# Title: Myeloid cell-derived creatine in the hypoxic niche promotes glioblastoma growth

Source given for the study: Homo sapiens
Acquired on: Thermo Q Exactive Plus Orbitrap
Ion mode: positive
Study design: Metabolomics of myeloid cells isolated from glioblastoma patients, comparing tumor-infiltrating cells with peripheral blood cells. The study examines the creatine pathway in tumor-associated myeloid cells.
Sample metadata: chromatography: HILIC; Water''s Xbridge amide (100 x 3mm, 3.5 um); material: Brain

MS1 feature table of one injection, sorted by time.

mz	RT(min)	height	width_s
109.076	3.61	4.6e5	12
449.194	3.61	3.0e5	14
179.118	3.61	2.7e5	10
466.294	3.61	2.6e5	12
159.113	3.61	1.7e5	25
138.938	3.61	1.7e5	18
734.568	3.64	1.7e6	8
391.188	3.64	1.3e6	8
217.155	3.64	9.6e5	10
188.092	3.64	9.1e5	16
353.208	3.64	8.9e5	6
203.139	3.64	8.0e5	8
183.113	3.64	7.6e5	10
335.221	3.64	7.5e5	20
139.087	3.64	7.1e5	8
489.120	3.64	7.1e5	6
356.279	3.64	7.1e5	14
332.279	3.64	6.1e5	8
359.162	3.64	5.7e5	8
200.128	3.64	5.6e5	10
317.211	3.64	4.8e5	14
413.172	3.64	4.7e5	6
386.275	3.64	4.6e5	14
241.155	3.64	4.2e5	8
338.232	3.64	3.8e5	8
469.291	3.64	3.7e5	10
399.213	3.64	3.3e5	12
370.258	3.67	1.4e6	8
137.071	3.67	1.4e6	6
415.188	3.67	1.4e6	18
301.216	3.67	1.3e6	10
379.248	3.67	1.1e6	6
375.216	3.67	9.8e5	10
392.243	3.67	9.0e5	8
232.118	3.67	8.9e5	10
395.327	3.67	8.4e5	10
354.263	3.67	7.0e5	12
357.206	3.67	6.9e5	8
428.264	3.67	6.8e5	20
315.253	3.67	6.8e5	8
431.183	3.67	6.5e5	12
434.310	3.67	5.8e5	14
426.248	3.67	5.6e5	29
339.253	3.67	4.8e5	14
205.122	3.67	4.7e5	12
195.113	3.67	4.6e5	14
305.136	3.67	4.4e5	8
360.253	3.67	3.5e5	8
373.200	3.67	3.0e5	12
214.107	3.67	3.0e5	45
391.211	3.67	2.5e5	12
211.108	3.67	2.4e5	20
337.237	3.70	2.2e6	10
153.102	3.70	2.1e6	10
213.123	3.70	2.0e6	8
377.232	3.70	2.0e6	10
365.301	3.70	2.0e6	10
410.253	3.70	1.6e6	10
319.226	3.70	1.5e6	10
341.211	3.70	1.2e6	16
243.170	3.70	9.7e5	12
393.204	3.70	8.4e5	12
299.149	3.70	6.9e5	8
285.185	3.70	5.6e5	12
400.306	3.70	5.1e5	8
311.222	3.70	4.1e5	12
444.259	3.70	4.0e5	8
223.108	3.70	3.2e5	18
346.258	3.70	2.4e5	25
359.221	3.74	1.9e6	12
63.259	3.74	1.8e6	6
148.097	3.74	1.6e6	14
313.237	3.74	1.5e6	8
504.344	3.74	1.3e6	6
429.379	3.74	1.3e6	6
285.290	3.74	1.2e6	6
125.071	3.74	1.2e6	18
142.084	3.74	1.1e6	8
518.301	3.74	9.2e5	8
200.237	3.74	6.7e5	227
335.146	3.74	5.8e5	14
386.254	3.74	4.2e5	10
291.120	3.74	3.7e5	14
213.148	3.74	3.5e5	10
314.217	3.74	2.6e5	18
270.191	3.74	2.5e5	16
564.248	3.77	2.2e6	8
466.330	3.77	1.8e6	8
497.236	3.77	1.8e6	6
412.269	3.77	1.8e6	10
395.242	3.77	1.7e6	8
534.295	3.77	1.5e6	8
437.348	3.77	1.4e6	6
541.262	3.77	1.2e6	6
344.279	3.77	1.0e6	12
554.392	3.77	9.3e5	6
303.195	3.77	8.8e5	12
321.206	3.77	6.0e5	14
374.290	3.77	4.2e5	12
393.227	3.77	3.0e5	20
